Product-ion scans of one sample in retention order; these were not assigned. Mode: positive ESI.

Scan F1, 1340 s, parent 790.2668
strong (>30%): 184.0731 237.0793
medium (5-30%): 185.0768 238.0799 239.0756
weak (<5%): 125.0001 163.0603 207.0688 221.0838 223.0644 311.0981

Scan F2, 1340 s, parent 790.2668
strong (>30%): 184.0257 237.0700 238.0876 239.0382
medium (5-30%): 185.0493 207.0755 311.1077 313.1761 355.0660 371.1482 373.0895 447.1769
weak (<5%): 223.0733 535.1907

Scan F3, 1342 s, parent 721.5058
strong (>30%): 120.9937 184.0736 185.0802 217.2296 685.4901
medium (5-30%): 99.0447 114.1377 227.8165 352.4093 410.1724 429.9866 458.8543

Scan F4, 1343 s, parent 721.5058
strong (>30%): 636.4108 661.2916 702.7147 703.5610 704.5839
medium (5-30%): 580.5521 591.2978 657.4138 658.4341 663.4264 665.3853 685.5809 692.5952 694.5889

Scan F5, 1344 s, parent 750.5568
strong (>30%): 625.6721 626.6392 663.6002 731.8770 732.7739
medium (5-30%): 607.3838 609.6094 662.9617 665.3026 689.8083 690.5181 707.4258 715.4971 733.7365

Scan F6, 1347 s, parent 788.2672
strong (>30%): 184.0164 237.0151
medium (5-30%): 206.9890 311.0901 355.0456 371.0692 769.7562
weak (<5%): 184.8706 385.1317 445.1263 459.1150 647.5664 727.6173 770.6894

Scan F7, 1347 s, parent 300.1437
strong (>30%): 282.2282 283.2415
medium (5-30%): 98.1265 123.0639 128.1175 169.1063 209.2108 223.1930 240.9811 254.2866 256.8819 258.2652 264.3163 266.3096

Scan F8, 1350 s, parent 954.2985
strong (>30%): 237.0794
medium (5-30%): 223.0638 238.0800 239.0758 311.0979
weak (<5%): 163.0606 207.0689 312.0993

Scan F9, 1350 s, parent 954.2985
strong (>30%): 905.1447
medium (5-30%): 237.0062 904.4891
weak (<5%): 237.9891 239.0165 609.0421 683.1395

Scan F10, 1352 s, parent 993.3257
strong (>30%): 904.9566 908.5765 933.8267 935.6271 974.8261 975.7618 976.7388
medium (5-30%): 349.2985 694.4919 857.5196 872.5517 890.6017 893.6288 934.8640

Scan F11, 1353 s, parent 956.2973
strong (>30%): 237.0794 238.0798 239.0760
medium (5-30%): 240.0765
weak (<5%): 163.0607 207.0697 223.0634 224.0643 225.0610 241.0731 311.0982 312.0984 313.0955

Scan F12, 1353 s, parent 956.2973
strong (>30%): 907.2106
medium (5-30%): 237.0656 239.0916 905.3720 906.5653
weak (<5%): 238.0715 683.1818 685.1605

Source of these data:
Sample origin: Homo sapiens
Instrument: LTQ Velos ETD
Run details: method: lipidomics LC-MS/MS positive mode; clinical group: undiagnosed disease patient or family member; material: cerebrospinal fluid
Data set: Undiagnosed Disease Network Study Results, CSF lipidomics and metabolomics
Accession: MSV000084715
